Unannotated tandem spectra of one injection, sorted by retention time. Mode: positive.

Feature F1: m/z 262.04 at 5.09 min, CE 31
243.09 : 999
229.07 : 659
233.11 : 539
230.14 : 484
262.25 : 433
215.15 : 419
218.98 : 414
244.08 : 403
245.02 : 374
217.10 : 345
234.02 : 219
191.17 : 218
204.32 : 204
201.23 : 185
189.05 : 165
205.14 : 165
231.03 : 164
248.21 : 157
203.11 : 154
186.91 : 146
161.13 : 140
247.11 : 118

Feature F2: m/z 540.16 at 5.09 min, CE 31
523.20 : 999
521.30 : 403
507.26 : 320
522.19 : 269
493.19 : 252
509.30 : 178
299.16 : 171
508.40 : 170
511.33 : 165
496.52 : 159
350.48 : 121
495.32 : 119
394.88 : 106
292.75 : 104
411.10 : 103
349.78 : 101
460.99 : 98
481.23 : 98
503.24 : 98
466.48 : 94
467.37 : 94
518.02 : 90

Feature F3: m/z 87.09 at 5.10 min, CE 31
55.10 : 999
69.17 : 674
57.20 : 115
59.24 : 29

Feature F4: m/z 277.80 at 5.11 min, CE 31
259.15 : 999
201.14 : 626
219.08 : 532
241.19 : 514
235.20 : 479
260.14 : 285
244.97 : 239
249.15 : 120
221.08 : 119
231.11 : 116
202.13 : 113
217.16 : 92
220.14 : 88
236.23 : 83
242.26 : 70
233.05 : 58
246.02 : 56
203.12 : 48
189.20 : 47
139.22 : 47
250.02 : 46
177.13 : 43

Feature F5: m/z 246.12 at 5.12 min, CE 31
228.94 : 999
227.14 : 73
237.64 : 64
156.13 : 54
201.09 : 50
215.07 : 48
199.07 : 45
200.05 : 37
217.12 : 35
203.09 : 35
218.12 : 30
213.11 : 27
214.20 : 22

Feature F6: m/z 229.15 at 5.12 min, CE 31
155.10 : 999
154.31 : 224
172.88 : 105
109.20 : 45

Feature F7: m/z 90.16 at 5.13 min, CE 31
72.11 : 999
61.95 : 597
61.02 : 184
73.27 : 54
90.15 : 47
57.29 : 31
59.16 : 27

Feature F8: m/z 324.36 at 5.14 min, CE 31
306.31 : 999
100.17 : 352
305.33 : 321
287.32 : 205
288.32 : 178
113.13 : 112
221.22 : 103
307.28 : 93
280.27 : 80
262.26 : 77
244.29 : 76
286.34 : 69
261.36 : 59
220.26 : 51
239.25 : 50
258.28 : 49
243.28 : 49
250.22 : 48
207.27 : 44
259.31 : 44
235.35 : 42
278.24 : 41

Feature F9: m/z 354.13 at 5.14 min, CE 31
174.88 : 999
103.09 : 728
336.65 : 251
335.34 : 24

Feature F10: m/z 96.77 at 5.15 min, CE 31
69.17 : 999
55.07 : 734
79.16 : 264

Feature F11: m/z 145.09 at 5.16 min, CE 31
85.14 : 999
127.05 : 564
86.17 : 68
99.16 : 54
103.16 : 43
98.10 : 36

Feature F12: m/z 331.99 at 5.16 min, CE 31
297.23 : 999
299.05 : 134
313.14 : 113
296.60 : 89
315.08 : 69
314.07 : 30
287.16 : 27
303.22 : 26
284.97 : 26
289.14 : 25
191.15 : 25
316.59 : 24
300.15 : 22

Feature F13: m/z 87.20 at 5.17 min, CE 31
55.11 : 999
69.10 : 635
57.18 : 88

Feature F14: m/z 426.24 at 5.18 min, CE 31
373.17 : 999
355.26 : 198
390.84 : 141

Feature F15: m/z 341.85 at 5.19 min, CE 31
323.14 : 999
309.23 : 938
325.07 : 621
324.20 : 562
281.20 : 533
310.26 : 373
282.22 : 266
267.23 : 243
308.48 : 227
297.12 : 227
295.23 : 219
313.06 : 217
285.26 : 165
327.21 : 164
296.21 : 162
314.34 : 162
305.34 : 153
280.26 : 146
311.07 : 138
299.11 : 131
326.14 : 123
269.15 : 121

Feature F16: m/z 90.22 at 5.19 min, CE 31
72.05 : 999
61.95 : 593
61.03 : 93
73.11 : 40
58.21 : 27
90.10 : 25

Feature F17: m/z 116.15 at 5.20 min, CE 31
70.10 : 999
84.11 : 35

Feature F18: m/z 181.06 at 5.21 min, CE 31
134.11 : 999
133.12 : 600
135.11 : 209
116.16 : 125
163.07 : 84
162.07 : 58
132.12 : 50
161.07 : 29
149.01 : 29

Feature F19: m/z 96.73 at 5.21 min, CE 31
55.18 : 999
79.19 : 657
69.14 : 499
68.10 : 314
97.07 : 101

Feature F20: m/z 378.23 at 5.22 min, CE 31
360.94 : 999
288.93 : 338
144.95 : 277
216.77 : 156
215.77 : 28

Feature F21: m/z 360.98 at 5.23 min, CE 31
361.08 : 999
343.20 : 686
344.31 : 448
287.35 : 416
316.94 : 387
315.40 : 379
316.15 : 311
346.36 : 276
342.26 : 269
329.01 : 221
325.00 : 209
328.02 : 205
353.65 : 178
234.12 : 178
300.21 : 175
275.25 : 171
306.30 : 160
203.10 : 157
352.51 : 154
267.31 : 150
269.23 : 150
249.04 : 149

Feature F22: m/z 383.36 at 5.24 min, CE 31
365.04 : 999
383.53 : 608
350.24 : 350
326.43 : 325
351.06 : 320
327.13 : 307
337.78 : 236
367.27 : 228
366.31 : 206
293.32 : 178
311.20 : 165
145.95 : 145
178.95 : 131
237.18 : 114
197.31 : 113
145.09 : 107
290.18 : 92
195.99 : 80
217.79 : 79
263.45 : 79
290.94 : 74
202.33 : 73

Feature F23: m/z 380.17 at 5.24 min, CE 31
361.87 : 999
289.96 : 175
144.95 : 112
289.08 : 91
217.66 : 75
145.99 : 60
216.58 : 58
363.04 : 48

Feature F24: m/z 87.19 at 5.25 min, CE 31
55.11 : 999
69.11 : 550
57.07 : 75
59.11 : 23

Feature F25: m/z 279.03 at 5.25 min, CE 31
204.84 : 999
149.05 : 245

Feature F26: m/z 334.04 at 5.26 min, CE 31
299.29 : 999
317.08 : 826
316.16 : 509
315.14 : 475
298.58 : 471
303.14 : 394
301.14 : 368
287.04 : 320
302.07 : 236
288.25 : 229
291.17 : 215
305.13 : 207
289.22 : 150
307.11 : 145
277.15 : 144
306.17 : 137
334.35 : 126
208.90 : 125
249.14 : 118
273.05 : 103
256.91 : 102
278.16 : 101

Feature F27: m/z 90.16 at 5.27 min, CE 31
72.13 : 999
61.94 : 509
60.83 : 94
73.01 : 70
58.14 : 39
57.08 : 38

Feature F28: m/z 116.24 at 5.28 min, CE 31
70.09 : 999
84.09 : 28

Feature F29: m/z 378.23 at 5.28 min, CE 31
360.88 : 999
288.90 : 356
144.93 : 270
216.64 : 168

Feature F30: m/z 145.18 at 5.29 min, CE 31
85.11 : 999
127.08 : 494
86.17 : 68
103.18 : 48
99.07 : 35
98.11 : 22

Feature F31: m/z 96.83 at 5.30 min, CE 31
69.24 : 999
55.09 : 963
79.14 : 714
68.06 : 145

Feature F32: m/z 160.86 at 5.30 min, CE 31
129.04 : 999
143.05 : 148
128.10 : 105
141.99 : 54
114.17 : 54
118.14 : 50
115.08 : 39
133.19 : 37
117.02 : 34
132.08 : 33
144.20 : 25
119.18 : 24

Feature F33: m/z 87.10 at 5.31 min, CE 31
55.13 : 999
69.11 : 829
57.17 : 92
59.23 : 35

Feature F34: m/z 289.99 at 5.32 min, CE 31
273.05 : 999
272.25 : 320
271.12 : 262
256.95 : 186
261.20 : 76
242.94 : 70
214.95 : 64
247.21 : 59
258.99 : 59
244.09 : 53
229.09 : 50
258.07 : 48
255.17 : 44
228.20 : 39
245.05 : 36
227.22 : 35
233.13 : 32
280.06 : 32
253.19 : 31
220.99 : 30
275.00 : 30
290.39 : 30

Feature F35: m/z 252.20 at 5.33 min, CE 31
223.00 : 999
233.20 : 210
234.23 : 124
224.04 : 83
177.03 : 65
209.01 : 63
191.04 : 59
204.88 : 55
224.85 : 50
207.22 : 47
235.27 : 47
220.08 : 40
195.20 : 35
179.27 : 33
158.14 : 28
193.13 : 28
178.00 : 27
219.00 : 26
180.11 : 24
206.03 : 22
84.17 : 21

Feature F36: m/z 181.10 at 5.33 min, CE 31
134.12 : 999
133.16 : 641
135.13 : 222
163.04 : 118
149.05 : 67
116.09 : 61
162.01 : 41
132.17 : 39
161.06 : 28
150.91 : 20

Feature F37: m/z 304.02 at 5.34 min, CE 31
285.19 : 999
286.30 : 817
271.14 : 720
274.99 : 583
287.08 : 392
257.24 : 275
259.15 : 266
261.10 : 219
289.11 : 206
228.93 : 202
273.02 : 200
245.18 : 197
288.28 : 190
277.18 : 178
276.30 : 175
247.30 : 171
243.09 : 163
272.17 : 162
218.32 : 141
267.31 : 140
200.87 : 134
168.13 : 133

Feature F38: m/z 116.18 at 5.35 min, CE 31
70.12 : 999
84.17 : 20

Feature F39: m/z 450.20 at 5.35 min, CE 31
432.92 : 999
289.07 : 318
145.15 : 163
216.73 : 106
360.93 : 78
288.39 : 61
215.83 : 32
144.49 : 29

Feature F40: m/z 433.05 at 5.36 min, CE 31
415.39 : 999
401.19 : 883
373.07 : 706
403.07 : 637
419.01 : 458
372.31 : 446
404.48 : 442
388.55 : 429
396.76 : 428
340.87 : 416
376.38 : 389
374.26 : 383
389.21 : 325
289.15 : 288
377.24 : 278
432.95 : 262
323.25 : 230
387.65 : 225
320.22 : 222
405.63 : 219
271.05 : 219
347.40 : 217

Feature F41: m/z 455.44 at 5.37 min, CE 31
437.11 : 999
455.42 : 274
313.12 : 194
238.19 : 174
432.33 : 160
229.67 : 86
422.95 : 79
311.36 : 77
318.16 : 75
438.45 : 63
219.54 : 52
386.03 : 41
269.30 : 38

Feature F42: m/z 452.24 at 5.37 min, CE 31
434.05 : 999
289.95 : 246
433.40 : 211
288.94 : 144
435.04 : 107
144.95 : 102
216.50 : 70
361.96 : 63
146.06 : 57
217.24 : 39
217.91 : 34
361.14 : 32

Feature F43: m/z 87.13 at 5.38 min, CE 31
55.10 : 999
69.18 : 538
57.24 : 78
87.01 : 23

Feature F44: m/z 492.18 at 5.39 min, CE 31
475.06 : 999
474.27 : 904
459.09 : 777
427.08 : 446
473.11 : 431
458.34 : 277
444.96 : 204
418.89 : 198
461.27 : 194
460.16 : 147
447.12 : 139
483.36 : 137
433.14 : 134
482.53 : 128
462.44 : 115
381.21 : 106
371.02 : 105
475.91 : 94
445.68 : 86
423.37 : 85
476.99 : 84
379.06 : 77

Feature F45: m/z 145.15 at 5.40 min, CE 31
85.12 : 999
127.09 : 568
86.10 : 71
103.11 : 63
99.21 : 42
98.16 : 33
126.27 : 23
101.02 : 22

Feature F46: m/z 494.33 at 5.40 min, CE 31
476.30 : 999
184.18 : 305

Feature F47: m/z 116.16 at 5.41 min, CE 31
70.10 : 999
84.11 : 25

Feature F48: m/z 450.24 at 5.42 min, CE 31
432.92 : 999
288.98 : 270
144.94 : 182
216.80 : 119
360.94 : 74
288.35 : 60
215.94 : 25

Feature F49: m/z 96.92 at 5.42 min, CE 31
54.99 : 999
69.03 : 332
97.25 : 307
79.07 : 108

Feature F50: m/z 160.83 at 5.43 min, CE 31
129.05 : 999
143.13 : 136
128.18 : 98
142.10 : 57
118.13 : 44
117.07 : 37
133.10 : 35
115.15 : 34
114.12 : 34
132.18 : 26
144.14 : 25
116.40 : 24
101.12 : 20

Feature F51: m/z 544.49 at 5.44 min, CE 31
526.36 : 999
184.09 : 274
527.28 : 70

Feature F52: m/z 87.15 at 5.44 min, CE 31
55.08 : 999
69.09 : 646
57.16 : 109

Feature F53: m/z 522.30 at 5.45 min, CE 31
504.94 : 999
288.89 : 482
360.92 : 108
216.80 : 101
433.05 : 96
503.39 : 34
216.13 : 27
360.08 : 27

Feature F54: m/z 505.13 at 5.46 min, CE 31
487.37 : 999
475.07 : 800
445.34 : 763
473.42 : 567
483.38 : 448
486.31 : 417
490.51 : 399
505.38 : 394
461.68 : 384
459.10 : 338
477.45 : 315
359.93 : 300
454.08 : 265
449.42 : 256
210.16 : 229
435.05 : 208
364.36 : 204
249.12 : 195
472.44 : 190
478.53 : 184
485.18 : 184
362.28 : 180

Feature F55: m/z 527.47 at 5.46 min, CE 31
527.44 : 999
509.08 : 677
446.53 : 385
291.64 : 218
455.44 : 216
495.85 : 205
507.63 : 142
510.04 : 132
363.93 : 106
437.04 : 103
290.42 : 97
301.95 : 92
220.85 : 84
472.28 : 75
481.37 : 71
436.19 : 70
434.89 : 53
328.68 : 44
512.37 : 39

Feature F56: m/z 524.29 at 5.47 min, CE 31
506.04 : 999
289.98 : 196
289.04 : 182
505.30 : 180
216.69 : 97
507.11 : 91
361.90 : 89
434.00 : 61
433.19 : 56
217.75 : 50
288.43 : 47
360.90 : 42

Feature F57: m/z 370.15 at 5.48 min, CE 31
353.18 : 999
351.12 : 506
311.24 : 390
337.21 : 387
296.01 : 297
261.03 : 294
338.75 : 260
335.26 : 209
323.20 : 177
313.41 : 157
352.14 : 156
327.20 : 137
281.25 : 134
325.13 : 133
310.59 : 107
308.55 : 105
293.70 : 101
354.00 : 90
301.21 : 89
177.13 : 75
298.55 : 72
333.39 : 72

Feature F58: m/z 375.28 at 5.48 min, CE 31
343.15 : 999
357.42 : 656
356.67 : 623
281.28 : 331
301.18 : 290
375.16 : 271
355.51 : 260
325.10 : 236
341.83 : 225
330.91 : 180
329.29 : 174
338.36 : 172
249.24 : 164
304.80 : 161
300.28 : 154
332.50 : 153
358.21 : 147
299.49 : 145
173.18 : 145
313.76 : 139
311.10 : 132
236.12 : 130

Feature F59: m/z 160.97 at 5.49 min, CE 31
129.03 : 999
143.15 : 98
128.23 : 77
118.06 : 42
114.15 : 39
133.18 : 36
142.03 : 33
117.11 : 32
144.12 : 29

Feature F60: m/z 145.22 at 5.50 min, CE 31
85.12 : 999
127.03 : 479
86.06 : 57
103.19 : 46
99.14 : 29

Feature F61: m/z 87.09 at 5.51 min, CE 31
55.09 : 999
69.15 : 486
57.22 : 77

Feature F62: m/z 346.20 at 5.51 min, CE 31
329.10 : 999
311.31 : 216
313.09 : 44
285.04 : 22

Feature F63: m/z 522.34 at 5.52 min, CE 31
505.05 : 999
184.15 : 739
504.44 : 677
289.00 : 496
360.90 : 162
216.75 : 158
432.99 : 110
489.16 : 72
503.46 : 66
288.20 : 59
432.31 : 29
377.30 : 21

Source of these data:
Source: Rattus norvegicus
Instrument: Thermo Q Exactive Orbitrap
Method: positive mode, reversed phase C18-PFP
Material: brain tissue
Run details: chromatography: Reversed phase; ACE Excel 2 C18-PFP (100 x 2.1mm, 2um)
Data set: Cocaine administration and withdrawal
